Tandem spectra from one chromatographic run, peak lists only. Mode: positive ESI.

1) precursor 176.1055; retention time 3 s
(82.053, 50)
(83.062, 9)
(86.025, 7)
(88.022, 10)
(93.046, 7)
(94.053, 17)
(95.062, 22)
(108.069, 21)
(120.057, 7)
(131.087, 3)
(134.071, 46)
(135.079, 100)
(136.064, 3)
(136.085, 9)
(149.096, 3)
(150.056, 3)
(161.084, 12)
(176.106, 92)

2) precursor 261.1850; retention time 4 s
(116.054, 9)
(149.023, 41)
(159.081, 4)
(205.124, 5)
(261.185, 100)

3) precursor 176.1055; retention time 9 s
(81.071, 5)
(82.054, 25)
(83.062, 8)
(86.025, 8)
(88.022, 32)
(93.046, 5)
(94.054, 20)
(95.062, 15)
(107.087, 10)
(108.070, 18)
(120.056, 5)
(131.088, 5)
(133.103, 4)
(134.073, 41)
(135.079, 100)
(136.065, 5)
(149.025, 7)
(149.097, 8)
(161.084, 9)
(176.108, 66)

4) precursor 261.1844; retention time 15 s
(88.023, 11)
(116.054, 18)
(130.106, 10)
(149.025, 100)
(163.860, 10)
(205.124, 18)

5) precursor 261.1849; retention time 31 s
(86.098, 31)
(95.050, 6)
(95.087, 8)
(97.030, 6)
(99.045, 22)
(99.082, 6)
(113.035, 42)
(116.964, 9)
(123.082, 6)
(127.077, 8)
(144.103, 8)
(146.997, 7)
(148.062, 7)
(149.025, 18)
(158.976, 18)
(164.985, 47)
(171.013, 7)
(175.007, 7)
(181.100, 8)
(182.058, 9)
(187.031, 19)
(188.987, 10)
(189.009, 14)
(200.069, 28)
(206.997, 6)
(215.003, 10)
(215.062, 17)
(216.125, 6)
(227.015, 27)
(227.998, 17)
(233.014, 18)
(244.092, 100)
(245.024, 32)
(245.098, 9)
(245.132, 18)
(261.184, 54)

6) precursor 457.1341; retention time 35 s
(120.081, 19)
(140.070, 3)
(154.177, 3)
(166.086, 23)
(191.023, 3)
(228.121, 21)
(253.118, 10)
(263.136, 2)
(291.115, 2)
(294.934, 2)
(317.087, 3)
(457.132, 100)

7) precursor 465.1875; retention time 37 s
(120.082, 5)
(137.061, 5)
(172.008, 10)
(188.128, 17)
(190.018, 4)
(202.055, 5)
(203.998, 5)
(204.058, 3)
(205.066, 15)
(206.141, 4)
(228.123, 5)
(230.048, 61)
(231.053, 10)
(242.051, 16)
(244.089, 4)
(258.044, 3)
(260.058, 100)
(261.065, 12)
(262.063, 3)
(262.099, 4)
(278.068, 20)
(290.093, 5)
(317.121, 5)
(334.124, 3)
(335.126, 18)
(390.126, 5)
(465.192, 5)

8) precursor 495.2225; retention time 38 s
(142.019, 4)
(160.030, 15)
(167.070, 100)
(168.076, 9)
(178.040, 4)
(214.075, 19)
(232.089, 8)
(244.090, 42)
(245.090, 4)
(262.071, 4)
(262.096, 65)
(263.103, 7)
(290.091, 39)
(291.096, 5)
(374.148, 36)
(375.158, 9)
(449.217, 12)

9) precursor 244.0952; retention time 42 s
(81.071, 44)
(83.050, 27)
(84.046, 51)
(84.082, 29)
(84.961, 39)
(85.030, 36)
(86.061, 17)
(86.097, 100)
(93.071, 32)
(95.051, 54)
(97.029, 18)
(99.046, 44)
(102.093, 48)
(107.087, 37)
(109.066, 32)
(111.046, 33)
(111.082, 16)
(115.088, 17)
(123.082, 25)
(125.098, 32)
(127.077, 47)
(132.104, 48)
(137.098, 19)
(139.041, 34)
(139.077, 31)
(160.030, 18)
(166.088, 35)
(167.072, 37)
(187.110, 32)
(197.131, 17)
(199.067, 19)
(212.095, 50)
(217.093, 20)
(225.163, 17)
(227.013, 18)
(244.095, 98)

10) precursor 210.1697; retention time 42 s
(81.071, 7)
(82.066, 7)
(84.046, 7)
(87.045, 8)
(93.071, 7)
(95.051, 12)
(95.087, 8)
(99.045, 7)
(105.034, 23)
(105.071, 8)
(107.087, 7)
(109.066, 9)
(109.103, 7)
(113.965, 9)
(121.041, 7)
(123.046, 7)
(123.082, 10)
(137.062, 7)
(142.984, 11)
(149.060, 38)
(150.066, 7)
(151.077, 10)
(151.114, 6)
(152.107, 15)
(165.009, 9)
(167.070, 100)
(168.013, 7)
(168.076, 9)
(169.019, 6)
(187.031, 29)
(189.007, 17)
(191.062, 8)
(193.087, 15)
(193.125, 7)
(205.039, 12)
(207.021, 12)

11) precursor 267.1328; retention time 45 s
(81.071, 3)
(83.050, 1)
(85.029, 2)
(89.061, 3)
(93.071, 1)
(95.050, 2)
(95.087, 3)
(97.030, 1)
(99.046, 3)
(101.061, 1)
(107.087, 1)
(110.073, 1)
(120.082, 1)
(121.066, 1)
(123.044, 1)
(123.082, 3)
(125.061, 1)
(133.087, 1)
(136.054, 1)
(136.064, 4)
(139.076, 1)
(153.093, 1)
(167.070, 6)
(169.018, 1)
(184.991, 1)
(187.029, 2)
(203.003, 1)
(207.103, 3)
(209.082, 5)
(213.024, 1)
(224.129, 3)
(244.890, 3)
(245.013, 1)
(249.128, 1)
(249.152, 1)
(267.132, 100)

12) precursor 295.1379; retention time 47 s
(85.029, 1)
(86.097, 1)
(95.087, 1)
(97.066, 1)
(99.045, 1)
(107.050, 1)
(107.086, 1)
(109.066, 1)
(111.082, 1)
(121.041, 4)
(122.940, 1)
(123.045, 1)
(139.052, 3)
(150.079, 3)
(172.994, 1)
(187.030, 1)
(192.102, 1)
(211.009, 1)
(211.079, 1)
(215.061, 1)
(217.106, 1)
(234.126, 3)
(235.106, 18)
(236.111, 4)
(244.888, 2)
(252.132, 10)
(253.137, 1)
(278.115, 1)
(279.103, 1)
(279.139, 6)
(295.138, 100)

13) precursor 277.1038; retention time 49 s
(81.071, 13)
(84.961, 11)
(84.969, 8)
(85.029, 12)
(86.061, 9)
(86.098, 36)
(87.045, 13)
(89.061, 10)
(93.071, 10)
(95.050, 8)
(107.087, 15)
(109.066, 13)
(116.072, 14)
(117.067, 9)
(123.046, 9)
(132.103, 15)
(136.077, 48)
(143.119, 10)
(149.023, 100)
(151.077, 9)
(152.108, 16)
(153.093, 42)
(154.095, 9)
(167.072, 11)
(179.109, 11)
(213.127, 11)
(213.925, 9)
(233.071, 13)
(235.171, 9)
(236.153, 19)
(237.909, 9)
(259.114, 83)
(260.123, 15)
(261.127, 9)

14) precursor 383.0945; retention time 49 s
(82.065, 2)
(112.142, 2)
(120.082, 3)
(140.069, 3)
(184.075, 2)
(185.042, 22)
(201.120, 2)
(203.026, 2)
(221.046, 9)
(252.072, 28)
(253.079, 3)
(305.162, 9)
(383.094, 100)

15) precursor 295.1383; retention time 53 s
(83.050, 1)
(84.961, 1)
(95.050, 1)
(97.029, 1)
(99.045, 1)
(107.087, 1)
(109.066, 1)
(121.066, 1)
(139.052, 1)
(151.157, 1)
(167.072, 1)
(192.101, 2)
(203.026, 1)
(214.089, 2)
(215.060, 3)
(223.046, 1)
(234.125, 1)
(235.105, 24)
(236.110, 4)
(244.891, 1)
(252.132, 11)
(253.138, 1)
(278.116, 1)
(295.138, 100)

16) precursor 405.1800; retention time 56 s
(199.064, 40)
(217.075, 58)
(218.081, 4)
(227.059, 13)
(227.094, 4)
(235.089, 6)
(245.069, 100)
(246.073, 14)
(263.080, 14)
(341.165, 11)
(359.173, 13)

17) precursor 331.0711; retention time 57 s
(86.097, 12)
(98.985, 28)
(125.097, 7)
(143.107, 3)
(149.060, 33)
(159.034, 4)
(185.012, 27)
(189.045, 3)
(199.064, 11)
(203.023, 100)
(217.074, 20)
(221.033, 52)
(313.132, 13)
(331.070, 32)

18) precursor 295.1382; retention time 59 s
(86.098, 5)
(107.087, 1)
(125.097, 1)
(177.091, 2)
(217.076, 2)
(223.048, 2)
(235.105, 37)
(236.108, 5)
(252.132, 10)
(253.138, 1)
(278.115, 2)
(295.138, 100)

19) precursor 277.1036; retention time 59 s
(75.091, 7)
(81.071, 8)
(85.066, 45)
(86.061, 12)
(87.045, 17)
(95.051, 10)
(97.030, 17)
(97.066, 13)
(107.087, 9)
(109.066, 11)
(111.081, 8)
(123.081, 14)
(135.082, 13)
(143.108, 13)
(149.023, 86)
(152.108, 16)
(153.093, 48)
(158.120, 12)
(167.073, 12)
(171.086, 11)
(173.097, 9)
(199.067, 16)
(203.025, 15)
(205.084, 12)
(213.126, 34)
(217.077, 10)
(236.152, 15)
(249.031, 10)
(254.035, 10)
(259.115, 100)
(260.124, 11)
(272.048, 38)

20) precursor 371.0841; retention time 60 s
(85.029, 2)
(89.061, 2)
(107.087, 3)
(125.096, 10)
(127.040, 2)
(140.070, 3)
(143.108, 6)
(145.050, 2)
(183.101, 3)
(199.067, 9)
(203.025, 2)
(217.074, 11)
(245.072, 5)
(246.994, 24)
(265.005, 58)
(266.011, 3)
(267.005, 2)
(283.020, 3)
(329.018, 2)
(353.080, 13)
(354.080, 3)
(371.083, 100)

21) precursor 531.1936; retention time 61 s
(246.997, 5)
(265.005, 17)
(353.072, 11)
(371.083, 100)
(372.086, 25)
(389.094, 34)
(390.103, 7)

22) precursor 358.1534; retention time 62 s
(85.030, 9)
(114.092, 3)
(125.097, 3)
(127.040, 7)
(145.051, 7)
(187.030, 7)
(199.064, 40)
(205.041, 7)
(217.075, 64)
(218.081, 3)
(227.062, 19)
(235.087, 5)
(245.069, 100)
(246.072, 11)
(263.084, 17)

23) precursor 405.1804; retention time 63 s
(114.093, 5)
(128.872, 4)
(130.052, 4)
(167.071, 10)
(177.056, 9)
(181.051, 14)
(188.073, 22)
(194.780, 4)
(199.065, 29)
(205.100, 6)
(216.995, 4)
(217.074, 48)
(218.080, 5)
(227.061, 13)
(227.094, 17)
(245.070, 100)
(246.077, 5)
(287.149, 7)
(341.168, 6)
(345.165, 9)
(346.172, 5)
(358.932, 4)
(359.178, 8)

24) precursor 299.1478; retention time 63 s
(79.986, 1)
(83.050, 2)
(84.961, 2)
(85.029, 2)
(86.098, 3)
(87.045, 4)
(89.061, 6)
(93.071, 2)
(95.050, 4)
(97.066, 3)
(98.061, 2)
(99.046, 3)
(100.077, 2)
(109.066, 2)
(113.061, 2)
(114.092, 18)
(125.061, 3)
(133.087, 3)
(136.113, 2)
(138.982, 2)
(139.040, 3)
(179.120, 2)
(187.031, 8)
(198.151, 2)
(199.097, 2)
(205.039, 5)
(216.057, 7)
(219.019, 2)
(241.043, 2)
(241.104, 19)
(265.008, 3)
(267.009, 2)
(281.140, 8)
(283.179, 3)
(299.146, 100)

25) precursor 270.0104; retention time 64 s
(89.061, 4)
(103.040, 4)
(114.092, 13)
(133.088, 4)
(168.103, 4)
(183.115, 3)
(211.111, 4)
(246.994, 35)
(264.979, 5)
(265.005, 100)
(266.009, 10)
(267.004, 3)

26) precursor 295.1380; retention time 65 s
(86.098, 6)
(164.095, 5)
(177.089, 27)
(183.102, 4)
(234.125, 3)
(235.084, 2)
(235.105, 39)
(236.109, 6)
(237.121, 6)
(252.132, 9)
(267.008, 3)
(278.116, 2)
(279.138, 3)
(295.138, 100)

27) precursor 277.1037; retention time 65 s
(83.054, 6)
(84.046, 6)
(85.030, 6)
(85.066, 15)
(86.070, 7)
(95.050, 8)
(95.087, 7)
(97.029, 8)
(97.066, 8)
(99.082, 7)
(111.082, 6)
(114.092, 13)
(120.082, 6)
(121.041, 7)
(121.153, 5)
(135.082, 10)
(139.077, 9)
(149.013, 13)
(149.023, 73)
(152.109, 9)
(153.093, 35)
(189.023, 8)
(213.126, 8)
(249.031, 38)
(251.028, 8)
(254.037, 27)
(259.053, 8)
(259.115, 100)
(260.123, 11)
(272.044, 57)
(273.049, 12)
(274.045, 9)

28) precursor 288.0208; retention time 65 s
(84.046, 4)
(85.066, 4)
(86.097, 4)
(97.066, 5)
(107.087, 5)
(111.045, 15)
(114.093, 4)
(116.072, 6)
(123.044, 32)
(127.040, 6)
(130.099, 3)
(135.044, 36)
(136.074, 5)
(139.041, 33)
(143.119, 3)
(151.039, 20)
(151.077, 4)
(163.041, 6)
(175.121, 6)
(177.008, 3)
(182.157, 19)
(212.072, 6)
(230.085, 16)
(245.046, 3)
(246.999, 25)
(261.059, 27)
(265.005, 100)
(266.010, 4)
(270.014, 12)
(271.124, 14)
(271.180, 5)
(279.024, 5)
(279.040, 4)
(279.070, 17)
(283.020, 6)
(288.021, 21)

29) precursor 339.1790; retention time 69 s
(121.041, 3)
(176.106, 3)
(181.084, 13)
(219.110, 33)
(220.117, 7)
(279.143, 100)
(280.146, 18)

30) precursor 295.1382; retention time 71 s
(86.097, 12)
(177.088, 100)
(234.121, 4)
(235.105, 34)
(236.108, 4)
(237.121, 22)
(252.132, 10)
(295.138, 96)

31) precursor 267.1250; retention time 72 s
(81.071, 20)
(89.061, 26)
(93.071, 33)
(95.050, 31)
(95.087, 34)
(97.066, 18)
(99.046, 65)
(99.081, 18)
(101.061, 19)
(105.071, 16)
(109.066, 25)
(113.060, 16)
(121.066, 25)
(121.103, 16)
(123.045, 33)
(123.074, 15)
(123.082, 80)
(135.043, 19)
(135.082, 24)
(136.063, 31)
(147.082, 18)
(149.097, 18)
(151.041, 17)
(161.097, 18)
(166.087, 19)
(167.072, 29)
(169.090, 16)
(199.029, 20)
(207.102, 100)
(209.082, 86)
(216.893, 26)
(224.130, 22)
(237.891, 17)
(244.890, 60)
(245.014, 31)
(249.124, 20)

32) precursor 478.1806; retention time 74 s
(113.073, 11)
(115.088, 8)
(151.040, 4)
(159.076, 100)
(160.081, 4)
(176.103, 70)
(303.092, 9)

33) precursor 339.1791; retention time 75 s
(121.041, 3)
(156.079, 8)
(181.086, 18)
(182.089, 3)
(208.111, 11)
(219.114, 33)
(220.115, 4)
(279.143, 100)
(279.209, 7)
(280.145, 18)

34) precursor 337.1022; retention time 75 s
(121.041, 6)
(123.081, 4)
(139.052, 4)
(181.086, 9)
(183.858, 4)
(184.171, 15)
(219.114, 24)
(279.142, 100)
(279.208, 5)
(309.708, 4)
(319.132, 6)

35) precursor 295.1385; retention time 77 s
(86.097, 13)
(111.082, 1)
(120.082, 3)
(136.077, 1)
(166.089, 3)
(177.089, 32)
(182.084, 3)
(231.115, 1)
(234.121, 6)
(235.083, 2)
(235.105, 34)
(236.112, 3)
(237.123, 5)
(252.132, 9)
(253.137, 1)
(277.122, 3)
(278.115, 1)
(295.138, 100)

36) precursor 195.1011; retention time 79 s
(79.056, 12)
(81.071, 17)
(83.051, 12)
(89.060, 69)
(91.055, 20)
(93.071, 34)
(95.050, 29)
(95.087, 12)
(99.046, 13)
(105.070, 20)
(107.049, 22)
(107.086, 53)
(109.065, 37)
(117.071, 12)
(119.087, 13)
(121.065, 18)
(121.102, 19)
(123.082, 16)
(125.061, 14)
(131.087, 24)
(133.088, 13)
(133.103, 14)
(135.044, 41)
(135.081, 64)
(136.114, 17)
(137.060, 48)
(137.098, 16)
(149.096, 56)
(151.039, 23)
(151.076, 32)
(152.107, 32)
(153.091, 18)
(172.955, 15)
(177.091, 46)
(179.070, 25)
(195.104, 100)

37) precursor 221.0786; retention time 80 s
(81.071, 8)
(85.066, 9)
(89.061, 9)
(90.978, 18)
(91.055, 18)
(95.050, 17)
(95.087, 13)
(97.030, 14)
(99.045, 8)
(105.071, 6)
(107.050, 8)
(119.051, 20)
(119.087, 19)
(121.066, 7)
(123.081, 8)
(133.066, 7)
(135.045, 6)
(135.082, 23)
(137.061, 9)
(137.097, 7)
(149.097, 7)
(151.077, 7)
(161.099, 20)
(163.041, 10)
(163.077, 26)
(163.113, 7)
(167.072, 16)
(167.108, 6)
(175.030, 9)
(175.113, 14)
(177.093, 7)
(178.125, 29)
(179.071, 6)
(181.087, 10)
(205.124, 7)
(221.078, 100)

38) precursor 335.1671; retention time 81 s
(84.005, 1)
(85.030, 1)
(86.098, 1)
(95.050, 1)
(95.087, 1)
(151.041, 1)
(162.106, 1)
(193.060, 1)
(201.109, 1)
(234.150, 4)
(246.095, 1)
(279.208, 4)
(282.147, 1)
(319.129, 1)
(329.899, 1)
(335.167, 100)

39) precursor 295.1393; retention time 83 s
(84.961, 1)
(86.097, 19)
(87.101, 1)
(95.050, 2)
(97.066, 1)
(99.045, 3)
(102.057, 1)
(111.082, 1)
(113.061, 1)
(119.087, 1)
(120.082, 1)
(121.066, 1)
(123.046, 2)
(123.082, 2)
(136.077, 7)
(137.061, 1)
(141.118, 1)
(145.103, 1)
(151.040, 1)
(159.118, 1)
(177.089, 14)
(181.125, 1)
(182.084, 3)
(229.044, 1)
(234.124, 2)
(235.105, 23)
(236.110, 2)
(244.889, 2)
(252.132, 10)
(272.882, 1)
(277.122, 2)
(278.114, 1)
(295.139, 100)

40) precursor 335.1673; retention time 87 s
(83.051, 1)
(86.098, 1)
(99.045, 1)
(139.041, 1)
(141.093, 1)
(154.004, 1)
(200.763, 1)
(277.992, 1)
(319.132, 2)
(335.167, 100)

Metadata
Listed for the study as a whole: Homo sapiens, environmental samples
MS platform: Orbitrap (Q-Exactive)
Study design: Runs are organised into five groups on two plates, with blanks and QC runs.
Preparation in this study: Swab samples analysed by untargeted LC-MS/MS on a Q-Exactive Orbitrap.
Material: swab
